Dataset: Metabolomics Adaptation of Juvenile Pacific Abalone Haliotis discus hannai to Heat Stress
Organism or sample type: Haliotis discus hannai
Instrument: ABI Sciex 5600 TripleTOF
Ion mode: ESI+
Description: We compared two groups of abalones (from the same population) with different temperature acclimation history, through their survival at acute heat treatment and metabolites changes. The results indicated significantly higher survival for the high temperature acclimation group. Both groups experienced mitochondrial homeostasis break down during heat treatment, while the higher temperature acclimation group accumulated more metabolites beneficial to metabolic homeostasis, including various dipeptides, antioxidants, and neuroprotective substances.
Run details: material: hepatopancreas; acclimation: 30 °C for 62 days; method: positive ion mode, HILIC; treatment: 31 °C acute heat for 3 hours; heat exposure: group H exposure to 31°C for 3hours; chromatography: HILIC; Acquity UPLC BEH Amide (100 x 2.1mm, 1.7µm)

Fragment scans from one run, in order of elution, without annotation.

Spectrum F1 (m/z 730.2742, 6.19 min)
Ion m/z;rel. int.
207.096;20
208.101;20
286.120;20
304.095;20
313.145;20
335.099;20
391.188;60
392.192;40
409.195;100
410.202;100
472.178;80
520.235;40
552.255;40
570.282;40
660.227;60
660.343;80
685.149;40
712.241;40

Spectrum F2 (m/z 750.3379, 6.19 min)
Ion m/z;rel. int.
151.087;7
170.087;14
188.091;21
211.105;28
221.080;7
229.119;74
317.121;7
335.140;21
373.162;7
391.188;7
409.195;7
410.190;7
416.198;100
460.184;7
472.196;7
520.235;14
730.284;39
732.267;14

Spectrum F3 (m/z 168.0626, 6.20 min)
Ion m/z;rel. int.
41.045;43
42.041;43
43.044;43
45.039;100
54.038;43
58.065;43
67.048;43
71.069;50
74.025;43
77.009;43
79.062;43
95.062;100
109.082;100
122.062;100
123.039;50
140.077;50
151.063;50
168.066;50

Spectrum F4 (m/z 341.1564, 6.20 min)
Ion m/z;rel. int.
55.022;12
60.056;18
70.066;18
81.036;12
96.045;12
122.073;12
140.072;18
181.060;24
192.078;24
205.073;18
209.095;52
218.092;24
220.105;29
236.103;100
264.105;24
282.103;56
295.050;31
341.158;24

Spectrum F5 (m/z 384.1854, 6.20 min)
Ion m/z;rel. int.
58.067;3
59.051;3
70.070;4
72.082;2
74.061;2
84.084;2
85.031;2
86.067;2
88.081;3
99.046;2
100.078;17
104.113;3
126.093;3
135.063;3
154.089;3
172.094;13
184.072;5
190.111;100

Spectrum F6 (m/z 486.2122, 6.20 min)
Ion m/z;rel. int.
70.070;61
114.096;30
128.075;30
147.079;30
209.172;30
210.145;100
211.120;30
242.131;46
244.204;46
245.187;46
337.196;76
338.216;61
355.220;76
360.094;76
419.133;46
468.320;89
469.190;89
469.303;61

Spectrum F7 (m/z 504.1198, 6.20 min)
Ion m/z;rel. int.
86.098;1
113.037;5
164.996;8
179.052;2
213.021;20
213.123;1
227.069;100
260.199;1
310.178;3
325.048;6
329.129;1
337.206;1
355.225;1
389.114;1
407.225;1
469.299;1
486.211;3

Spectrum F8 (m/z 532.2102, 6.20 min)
Ion m/z;rel. int.
143.016;20
162.081;13
240.082;13
310.118;13
343.144;40
350.998;13
351.145;13
351.996;20
355.151;20
369.164;67
373.160;26
391.182;13
413.147;100
469.315;13
471.216;13
474.198;13
487.311;13
488.214;13

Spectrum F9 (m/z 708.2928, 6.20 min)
Ion m/z;rel. int.
110.058;7
126.057;14
151.089;7
152.068;7
167.080;7
169.097;7
199.072;7
211.109;100
229.115;23
258.113;26
259.094;14
277.102;7
365.106;14
366.111;17
413.130;7
487.196;68
532.253;7
690.267;14

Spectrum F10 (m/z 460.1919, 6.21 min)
Ion m/z;rel. int.
114.087;33
129.076;33
133.064;33
147.074;67
159.045;67
175.110;33
176.084;33
180.086;33
184.089;33
196.113;33
197.093;33
199.106;33
202.068;67
203.070;67
234.033;67
235.034;67
389.209;100
442.192;67

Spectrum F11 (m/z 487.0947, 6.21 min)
Ion m/z;rel. int.
114.094;35
129.103;70
151.087;35
210.171;35
211.110;35
227.062;100
228.156;52
229.151;17
240.135;52
243.040;35
246.180;52
258.178;35
356.230;35
357.199;35
442.334;35
469.315;52
470.271;35
480.261;35

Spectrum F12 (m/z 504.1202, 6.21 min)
Ion m/z;rel. int.
98.987;2
113.039;5
164.996;4
179.047;6
213.017;17
227.069;100
310.173;2
325.043;4
487.284;1
